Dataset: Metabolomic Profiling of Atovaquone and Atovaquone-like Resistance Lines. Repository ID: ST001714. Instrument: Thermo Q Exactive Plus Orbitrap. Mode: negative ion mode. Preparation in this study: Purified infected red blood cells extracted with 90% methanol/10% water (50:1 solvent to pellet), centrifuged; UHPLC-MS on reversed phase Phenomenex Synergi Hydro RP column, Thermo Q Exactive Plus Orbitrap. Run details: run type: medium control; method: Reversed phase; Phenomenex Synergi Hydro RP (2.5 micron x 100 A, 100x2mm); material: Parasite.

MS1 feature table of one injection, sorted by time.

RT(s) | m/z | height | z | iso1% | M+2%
881 | 143.071 | 3.0e5 | - | - | -
881 | 116.051 | 1.1e5 | - | - | -
881 | 188.035 | 5.3e5 | 1 | 10 | -
881 | 143.108 | 4.2e5 | 1 | 9 | -
881 | 374.255 | 3.3e5 | - | - | -
881 | 226.070 | 2.7e5 | - | - | -
881 | 321.232 | 2.5e5 | 1 | 17 | 36
881 | 401.339 | 2.2e5 | - | - | -
881 | 118.030 | 1.3e5 | - | - | -
881 | 196.134 | 1.1e5 | - | - | -
881 | 403.281 | 9.1e4 | - | - | -
881 | 212.093 | 8.1e4 | - | - | -
882 | 388.271 | 6.2e5 | 1 | 21 | -
882 | 111.082 | 5.1e5 | 1 | 9 | -
882 | 279.148 | 4.3e5 | 1 | 15 | 31
882 | 224.129 | 3.3e5 | 1 | 11 | -
882 | 260.106 | 2.3e5 | 1 | 18 | 27
882 | 243.171 | 1.5e5 | - | - | -
882 | 256.160 | 1.2e5 | - | - | -
884 | 316.213 | 1.7e5 | - | - | -
884 | 253.145 | 1.1e5 | - | - | -
884 | 203.092 | 9.7e4 | - | - | -
885 | 274.166 | 4.8e5 | 1 | 14 | -
885 | 265.140 | 2.8e5 | - | - | -
885 | 188.093 | 1.2e5 | - | - | -
886 | 225.113 | 4.5e5 | 1 | 13 | -
886 | 128.108 | 9.1e4 | - | - | -
888 | 242.213 | 2.9e5 | 1 | 16 | -
889 | 217.072 | 1.0e5 | - | - | -
890 | 328.249 | 1.6e5 | - | - | -
890 | 204.124 | 1.1e5 | - | - | -
891 | 189.077 | 2.3e5 | 1 | 8 | -
892 | 180.034 | 1.4e5 | - | - | -
892 | 197.082 | 1.4e5 | - | - | -
893 | 240.124 | 1.8e5 | - | - | -
893 | 202.109 | 1.4e5 | - | - | -
893 | 196.025 | 1.2e5 | - | - | -
893 | 236.087 | 9.8e4 | - | - | -
894 | 140.072 | 4.4e5 | 1 | 8 | -
894 | 137.024 | 1.7e5 | - | - | -
896 | 278.116 | 3.9e5 | - | - | -
896 | 168.103 | 3.8e5 | 1 | 9 | -
896 | 314.234 | 2.5e5 | 1 | 16 | -
896 | 194.095 | 2.2e5 | 1 | 10 | -
896 | 203.093 | 1.6e5 | - | - | -
896 | 272.223 | 1.3e5 | - | - | -
896 | 261.134 | 9.9e4 | - | - | -
896 | 188.101 | 9.3e4 | - | - | -
896 | 390.286 | 8.6e4 | - | - | -
896 | 125.061 | 8.6e4 | - | - | -
897 | 280.113 | 1.2e5 | - | - | -
898 | 252.085 | 8.1e4 | - | - | -
898 | 399.323 | 2.2e5 | 1 | 25 | -
898 | 154.051 | 1.9e5 | - | - | -
899 | 118.993 | 4.5e5 | - | - | -
899 | 234.090 | 3.1e5 | - | - | -
899 | 142.124 | 1.5e5 | - | - | -
899 | 116.921 | 1.4e5 | - | - | -
899 | 116.929 | 6.3e5 | - | - | -
899 | 375.279 | 3.3e5 | 1 | 19 | 31
899 | 131.944 | 1.4e5 | - | - | -
899 | 296.184 | 1.3e5 | - | - | -
899 | 232.119 | 1.3e5 | - | - | -
899 | 195.079 | 1.0e5 | - | - | -
900 | 368.154 | 2.3e5 | 1 | 16 | -
900 | 115.076 | 1.9e5 | - | - | -
900 | 137.061 | 1.7e5 | - | - | -
900 | 160.098 | 1.0e5 | - | - | -
901 | 168.067 | 2.2e5 | 1 | 9 | -
901 | 259.166 | 1.8e5 | - | - | -
901 | 178.973 | 1.4e5 | - | - | -
901 | 132.923 | 1.4e5 | - | - | -
901 | 142.087 | 1.3e5 | - | - | -
901 | 198.054 | 1.2e5 | - | - | -
903 | 175.061 | 1.6e5 | - | - | -
903 | 213.077 | 9.0e4 | - | - | -
904 | 250.122 | 5.7e5 | 1 | 12 | 35
904 | 256.228 | 1.1e5 | - | - | -
904 | 393.271 | 1.1e5 | 1 | 25 | -
904 | 164.035 | 1.0e5 | - | - | -
904 | 289.119 | 9.4e4 | - | - | -
905 | 157.051 | 1.6e5 | - | - | -
905 | 346.143 | 9.7e4 | - | - | -
905 | 165.041 | 9.3e4 | - | - | -
906 | 153.103 | 5.2e5 | 1 | 9 | -
906 | 129.092 | 4.5e5 | 1 | 7 | -
906 | 391.274 | 3.5e5 | 1 | 21 | -
906 | 415.318 | 8.5e4 | - | - | -
907 | 262.121 | 3.8e5 | 1 | 13 | 34
907 | 222.041 | 9.3e4 | - | - | -
907 | 406.068 | 1.1e5 | - | - | -
908 | 303.193 | 4.4e5 | 1 | 15 | -
908 | 225.062 | 1.0e5 | - | - | -
908 | 393.307 | 1.0e5 | 1 | 19 | -
909 | 333.232 | 1.2e5 | - | - | -
910 | 272.155 | 5.2e5 | 1 | 15 | 69
910 | 286.166 | 3.0e5 | 1 | 15 | -
910 | 227.129 | 2.5e5 | 1 | 14 | -
910 | 244.192 | 1.7e5 | 1 | 20 | -
910 | 258.135 | 1.3e5 | - | - | -
911 | 231.127 | 1.3e5 | - | - | -
912 | 270.207 | 3.3e5 | 1 | 16 | -
912 | 260.150 | 2.0e5 | 1 | 14 | -
912 | 357.276 | 1.8e5 | 1 | 21 | -
912 | 296.223 | 1.3e5 | - | - | -
912 | 200.093 | 1.9e5 | - | - | -
912 | 214.109 | 1.3e5 | - | - | -
912 | 316.249 | 9.9e4 | - | - | -
913 | 226.145 | 5.1e5 | 1 | 14 | -
913 | 391.310 | 3.1e5 | - | - | -
913 | 272.151 | 1.2e5 | - | - | -
913 | 195.150 | 5.6e5 | 1 | 12 | -
913 | 415.354 | 2.2e5 | 1 | 23 | -
913 | 282.207 | 1.5e5 | - | - | -
913 | 301.250 | 1.3e5 | - | - | -
913 | 273.182 | 1.3e5 | - | - | -
913 | 138.092 | 8.7e4 | - | - | -
914 | 200.166 | 1.4e5 | - | - | -
914 | 215.176 | 1.1e5 | - | - | -
914 | 148.061 | 1.0e5 | - | - | -
914 | 263.153 | 8.9e4 | - | - | -
915 | 282.148 | 5.3e5 | 1 | 13 | 31
915 | 287.198 | 2.8e5 | 1 | 16 | -
915 | 258.207 | 9.3e4 | - | - | -
915 | 296.187 | 2.2e5 | 1 | 17 | -
915 | 302.161 | 1.8e5 | 1 | 14 | -
915 | 397.307 | 1.3e5 | 1 | 25 | -
916 | 141.092 | 4.7e5 | 1 | 9 | -
916 | 230.140 | 2.1e5 | - | - | -
916 | 347.023 | 2.0e5 | 1 | 18 | -
916 | 212.093 | 1.2e5 | - | - | -
916 | 210.150 | 1.1e5 | - | - | -
916 | 233.103 | 8.7e4 | - | - | -
916 | 411.396 | 2.2e5 | 1 | 28 | -
916 | 368.130 | 1.4e5 | - | - | -
916 | 213.113 | 8.5e4 | - | - | -
917 | 210.090 | 1.9e5 | - | - | -
917 | 171.103 | 1.4e5 | - | - | -
917 | 173.129 | 8.7e4 | - | - | -
917 | 316.213 | 3.2e5 | 1 | 17 | -
917 | 388.271 | 2.4e5 | 1 | 20 | -
917 | 275.169 | 2.1e5 | - | - | -
917 | 276.199 | 2.0e5 | - | - | -
917 | 332.208 | 1.2e5 | - | - | -
917 | 514.203 | 1.1e5 | 1 | 29 | 37
917 | 359.021 | 9.1e4 | - | - | -
918 | 200.129 | 5.7e5 | 1 | 10 | -
918 | 199.098 | 5.5e5 | 1 | 11 | -
918 | 203.093 | 1.5e5 | - | - | -
918 | 297.218 | 1.0e5 | - | - | -
918 | 267.138 | 9.5e4 | - | - | -
918 | 298.999 | 9.4e4 | - | - | -
919 | 181.087 | 1.3e5 | - | - | -
919 | 284.223 | 1.0e5 | - | - | -
920 | 169.087 | 5.0e5 | 1 | 10 | -
920 | 130.087 | 2.4e5 | - | - | -
920 | 289.166 | 2.0e5 | - | - | -
920 | 125.097 | 1.4e5 | - | - | -
920 | 258.171 | 1.2e5 | - | - | -
920 | 212.129 | 1.2e5 | - | - | -
920 | 300.254 | 5.3e5 | 1 | 17 | -
920 | 222.150 | 1.8e5 | 1 | 15 | -
920 | 228.124 | 1.7e5 | - | - | -
920 | 314.234 | 1.4e5 | 1 | 21 | -
921 | 266.212 | 1.8e5 | 1 | 16 | -
921 | 113.097 | 1.7e5 | - | - | -
922 | 194.989 | 9.3e4 | - | - | -
922 | 216.124 | 1.5e5 | - | - | -
924 | 191.073 | 2.2e5 | - | - | -
924 | 212.166 | 2.1e5 | 1 | 13 | -
924 | 276.182 | 1.3e5 | - | - | -
924 | 248.142 | 9.5e4 | - | - | -
924 | 128.108 | 9.1e4 | - | - | -
924 | 173.118 | 8.8e4 | - | - | -
924 | 292.132 | 8.1e4 | - | - | -
925 | 211.098 | 8.4e4 | - | - | -
926 | 224.129 | 2.8e5 | - | - | -
926 | 227.093 | 1.2e5 | - | - | -
926 | 288.218 | 1.1e5 | - | - | -
926 | 209.080 | 1.0e5 | - | - | -
926 | 301.213 | 8.7e4 | - | - | -
928 | 228.197 | 2.2e5 | - | - | -
928 | 348.256 | 1.5e5 | 1 | 14 | -
928 | 322.215 | 1.3e5 | 1 | 20 | 38
928 | 221.139 | 9.2e4 | - | - | -
929 | 298.239 | 1.3e5 | - | - | -
929 | 515.406 | 8.7e4 | 1 | 31 | -
930 | 214.145 | 3.1e5 | 1 | 13 | -
930 | 392.264 | 2.8e5 | 1 | 14 | -
930 | 401.339 | 2.1e5 | 1 | 21 | -
930 | 391.267 | 1.2e5 | - | - | -
930 | 203.129 | 1.2e5 | - | - | -
930 | 179.035 | 1.1e5 | - | - | -
930 | 226.109 | 1.0e5 | - | - | -
930 | 290.197 | 2.4e5 | - | - | -
930 | 254.140 | 1.4e5 | - | - | -
930 | 361.263 | 1.1e5 | 1 | 20 | 30
930 | 206.155 | 1.1e5 | - | - | -
934 | 256.228 | 6.0e5 | 1 | 16 | 1
935 | 453.063 | 2.2e5 | 1 | 20 | -
